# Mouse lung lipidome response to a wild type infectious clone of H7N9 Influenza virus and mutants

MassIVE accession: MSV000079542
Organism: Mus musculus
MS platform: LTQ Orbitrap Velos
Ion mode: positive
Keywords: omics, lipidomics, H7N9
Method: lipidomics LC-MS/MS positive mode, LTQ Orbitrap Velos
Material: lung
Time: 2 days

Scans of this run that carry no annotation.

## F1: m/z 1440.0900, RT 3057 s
706.5997	59
707.6075	88
708.5839	45
721.6194	14
732.5851	52
733.6053	100
734.5896	65
747.6252	17
748.6285	11
1381.0690	11

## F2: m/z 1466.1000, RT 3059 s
732.6349	62
733.6240	100
734.6149	61
746.6295	9
747.6315	16
748.6193	9
915.6729	3
916.6886	6
917.6764	5
1407.0677	7

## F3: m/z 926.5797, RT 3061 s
299.9417	16
304.0750	11
550.4246	32
584.4997	16
610.8677	18
732.7614	14
758.6586	12
866.6853	27
867.7930	11
908.7990	100

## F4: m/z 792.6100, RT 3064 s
183.9499	44
605.6866	12
606.5602	16
607.5706	86
623.5090	62
651.5579	79
732.5533	11
733.5219	47
734.5811	100
774.6061	32

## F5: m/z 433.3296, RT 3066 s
98.9842	100
109.1008	1
149.0231	24
184.0725	1
208.9528	11
210.9497	13
212.9467	1
320.9183	1
363.0219	2

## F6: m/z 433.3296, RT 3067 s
85.1154	29
127.0245	51
141.0233	62
149.0428	15
275.0866	100
289.1064	83
293.1349	27
307.1544	26
320.8802	54
322.8610	42

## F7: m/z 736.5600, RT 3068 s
124.9996	3
184.0730	100
185.0767	35
186.0775	33
187.0809	7

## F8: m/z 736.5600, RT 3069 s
183.9874	100
184.9768	48
186.0043	43
186.9500	11
187.9688	3
498.4417	1
553.5737	1
677.5762	5
693.4342	1
718.5615	5

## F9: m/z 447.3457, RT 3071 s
85.1142	19
99.0748	16
141.0700	83
149.0350	5
167.0280	2
288.3555	12
289.1157	100
289.8072	1
307.1451	41
431.0907	4

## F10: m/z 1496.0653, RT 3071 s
706.6581	12
732.6768	47
733.6715	8
746.7596	26
764.5808	100
790.6713	10
1129.0182	12
1130.1647	47
1130.9954	15
1437.1626	10

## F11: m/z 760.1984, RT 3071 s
184.0140	21
266.9789	12
281.0042	3
341.0583	9
355.0628	85
371.0860	100
373.1119	6
429.0679	27
445.1176	48
447.0767	3

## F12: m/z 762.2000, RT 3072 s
184.0247	50
355.0760	77
356.1703	52
357.0551	81
371.1118	89
372.1198	51
373.1008	100
431.1176	29
445.1209	28
447.1335	59

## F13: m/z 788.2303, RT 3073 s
120.9661	16
164.0081	21
184.0730	100
185.0769	3
603.5344	5
624.5059	13
625.5107	4
645.4810	4
646.4880	45
647.4908	13

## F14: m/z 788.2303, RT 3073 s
184.0172	21
355.0964	14
371.1414	17
603.6196	44
646.5713	81
647.5784	30
664.5962	8
729.6062	8
744.5432	100
745.5487	27

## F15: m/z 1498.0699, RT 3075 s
707.6171	19
732.6754	45
733.7332	17
734.6755	21
764.7401	35
765.6991	29
766.6653	100
792.6227	18
1131.6716	31
1132.3878	15

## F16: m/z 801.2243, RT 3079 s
184.0696	82
605.5675	88
606.6628	100
628.6187	44
741.5452	75
742.5818	81
754.5502	90
755.4115	36
782.7422	54
783.7148	76

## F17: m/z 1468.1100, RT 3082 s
98.9841	3
104.1069	2
124.9997	9
184.0731	100
185.0767	19
186.0775	11
1297.2826	2

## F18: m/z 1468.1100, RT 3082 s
732.6227	23
733.5981	71
734.6160	100
735.5952	75
736.5863	27
747.6190	9
748.6290	16
749.6637	9
918.7640	7
1409.0985	7

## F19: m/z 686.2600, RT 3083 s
184.0231	24
355.0532	63
357.1818	21
371.1014	65
429.1443	55
430.1432	24
431.1802	100
609.1922	52
668.4690	21
669.3337	16

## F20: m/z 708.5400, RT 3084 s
124.9997	3
184.0731	100
185.0769	27
186.0776	14

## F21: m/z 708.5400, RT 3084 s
184.0476	100
185.0579	34
186.0366	17
663.6171	1
690.6351	1

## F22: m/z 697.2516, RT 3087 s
432.1538	3
550.6152	3
551.5973	7
571.5242	9
572.5590	23
573.5387	100
638.3784	6
651.6202	4
678.5287	4
679.4419	10

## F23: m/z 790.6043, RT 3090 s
183.9883	5
605.5609	49
649.5493	100
650.4049	2
730.7006	1
732.5781	82
733.5765	2
772.6727	2

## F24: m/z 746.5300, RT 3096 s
184.0233	100
198.0432	20
362.2573	71
364.2891	29
383.2347	12
563.5311	9
622.5326	45
686.5540	10
687.5128	39
728.5958	25

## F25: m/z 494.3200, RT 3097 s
104.1272	4
184.0066	85
256.0484	2
435.3320	2
447.7067	2
448.3988	19
449.3274	77
475.5191	2
476.3439	100
477.3123	2

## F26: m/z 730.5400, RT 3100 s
184.0164	100
184.9838	6
547.5385	3
549.5023	22
550.2585	1
589.4519	2
670.5161	5
671.5293	22
712.6967	7

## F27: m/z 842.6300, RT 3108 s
184.0272	7
655.6249	12
656.6969	16
657.6361	100
701.6305	5
782.6329	6
783.6334	15
784.6476	71
824.7528	10
825.6552	3

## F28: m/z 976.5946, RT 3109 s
567.3851	22
706.5618	18
732.6315	17
734.3822	17
846.8215	16
913.7332	39
916.8013	68
917.7213	39
958.7775	100
966.5894	19

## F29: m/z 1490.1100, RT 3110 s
706.5371	11
707.5311	16
708.5743	10
732.5802	93
746.5950	15
758.5560	100
772.5891	15
782.6013	10
783.5825	24
784.5901	14

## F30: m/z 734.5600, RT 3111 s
184.0078	100
184.9989	29
186.0365	16
480.4102	1

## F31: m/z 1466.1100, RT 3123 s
732.6475	65
733.6300	100
734.6089	59
746.6229	9
747.6237	14
748.6399	11
915.7668	3
916.7806	5
917.7024	5
1407.1179	5

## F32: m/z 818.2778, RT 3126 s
281.0176	36
355.0638	23
371.1108	27
429.1092	59
445.1004	33
503.1071	100
519.1206	19
676.6318	16
741.1931	59
755.1497	28

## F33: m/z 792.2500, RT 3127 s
184.0152	11
431.1032	11
503.1379	10
504.1670	9
505.1357	24
649.5770	12
650.5977	100
651.5743	84
743.0718	48
757.2743	17

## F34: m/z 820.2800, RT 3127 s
280.9811	30
429.0492	36
431.1200	36
447.0593	26
503.1109	38
504.1283	41
505.0761	99
743.1423	100
757.2080	40
761.4713	96

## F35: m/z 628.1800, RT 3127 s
237.0793	100
238.0798	30
239.0760	45
311.0984	4
312.0993	1
313.0951	3
341.3054	2
355.0704	2
356.0704	2
357.0674	4

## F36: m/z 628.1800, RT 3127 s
237.0840	100
238.0571	36
239.0728	51
311.1099	12
312.0754	8
313.0840	14
341.3175	13
342.3200	4
579.0175	6
611.0607	12

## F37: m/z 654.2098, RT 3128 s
184.0390	100
237.1243	69
387.2915	63
594.3798	69
595.4025	41
608.6889	52
609.5035	38
635.7225	82
636.4570	94
637.4681	58

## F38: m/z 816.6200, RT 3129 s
183.9559	15
629.5378	3
630.6132	3
631.5986	37
674.7825	2
675.5823	100
756.6027	2
757.6051	4
758.5979	31
798.4712	9

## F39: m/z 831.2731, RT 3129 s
124.9999	3
146.9819	46
184.0731	100
185.0761	5
275.8275	3
625.5150	11
626.5259	5
647.5000	53
648.5042	33
771.4977	10

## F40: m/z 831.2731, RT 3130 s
184.0101	6
478.3117	2
647.5600	15
648.5741	11
770.5436	7
771.5050	100
772.4972	50
773.4327	2
812.5795	6
813.6477	4

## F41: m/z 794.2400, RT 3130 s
283.1428	9
431.1129	12
432.2170	9
433.0858	9
504.2954	10
505.1531	27
506.1734	19
507.1553	31
745.0676	100
759.2412	30

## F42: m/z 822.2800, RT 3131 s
283.0584	27
431.0385	27
447.0915	29
505.1047	73
506.1628	42
507.0966	75
745.0454	100
759.2278	68
762.4828	79
763.6084	36

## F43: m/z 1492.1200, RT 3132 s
732.6219	56
733.6318	97
734.6084	52
747.6219	14
758.6414	67
759.6345	100
760.6237	62
772.6678	10
773.6624	11
1433.2029	13

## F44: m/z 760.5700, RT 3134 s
184.0546	100
184.9972	26
186.0120	10

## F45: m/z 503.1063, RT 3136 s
149.0450	100
167.0554	24
221.0843	17
281.0513	62
299.0620	77
326.9657	12
341.0181	13
344.9766	43
359.0287	18
415.0365	26

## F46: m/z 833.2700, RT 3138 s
184.0365	100
185.0715	9
355.1839	15
356.0978	5
648.6327	6
649.5055	6
772.6743	15
773.6340	21
774.6312	8
815.5458	10

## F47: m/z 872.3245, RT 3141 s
184.0672	46
478.4262	20
615.3198	27
616.3249	29
687.7909	92
811.5414	42
812.5078	100
813.5646	55
853.7313	27
854.7357	54

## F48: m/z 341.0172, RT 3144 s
91.0575	3
285.0096	1
324.9867	84
326.9658	1
341.0179	100

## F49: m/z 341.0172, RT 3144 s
184.1170	5
267.1297	11
281.2644	15
285.1124	6
299.1911	6
305.3152	6
322.3884	14
323.2193	24
324.9885	100
326.0604	23

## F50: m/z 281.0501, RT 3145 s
123.0894	9
163.0729	6
193.1689	9
207.0616	10
221.0238	60
235.2248	14
239.1335	11
245.2573	28
263.2290	100
265.0740	6

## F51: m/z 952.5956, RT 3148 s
292.9874	30
346.1570	27
354.0071	40
376.3934	54
478.8354	35
701.7742	31
832.5225	32
893.6394	96
920.4053	40
934.6914	100

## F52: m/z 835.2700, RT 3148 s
184.0071	100
185.0281	11
446.3719	4
649.6656	16
650.6890	23
747.5613	4
775.5065	6
776.5527	10
816.6436	5
817.7205	8

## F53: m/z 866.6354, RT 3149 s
183.9879	9
681.6676	100
725.6643	13
781.6671	26
789.0194	8
803.8838	8
806.9181	14
807.6342	18
808.6310	30
848.6204	36

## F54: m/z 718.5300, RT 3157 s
184.0061	10
185.0148	1
549.5455	4
575.5900	9
576.6389	16
577.5581	100
578.4265	5
700.5927	2

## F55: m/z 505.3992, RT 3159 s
184.0815	33
281.1167	33
282.1675	20
283.1518	54
417.0022	58
445.4235	35
460.3385	81
487.5480	100
488.3698	36
489.0261	22

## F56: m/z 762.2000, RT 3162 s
124.9996	2
164.0083	4
184.0732	100
185.0769	30
186.0776	23
187.0810	3
355.0703	2
357.0676	2
621.4852	9
719.4608	3

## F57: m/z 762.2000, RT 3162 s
184.0687	100
185.0283	36
186.0400	32
355.1481	14
356.0625	7
357.0473	13
371.0805	14
373.0950	11
621.6328	24
719.5305	22

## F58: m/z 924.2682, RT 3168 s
281.0897	8
355.0949	21
371.0844	10
429.1573	47
445.1916	11
503.0897	7
651.3043	3
864.7518	4
888.1169	11
889.2762	100

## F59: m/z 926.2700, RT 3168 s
282.1105	10
355.0207	22
356.1691	14
373.0930	19
429.1429	13
430.0838	13
431.1187	35
780.7219	15
890.7563	42
891.3789	100

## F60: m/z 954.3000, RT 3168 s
281.2968	25
355.1735	81
356.1279	25
357.0995	46
371.1107	33
429.1589	81
430.0652	51
431.1820	93
447.1638	41
891.2404	100
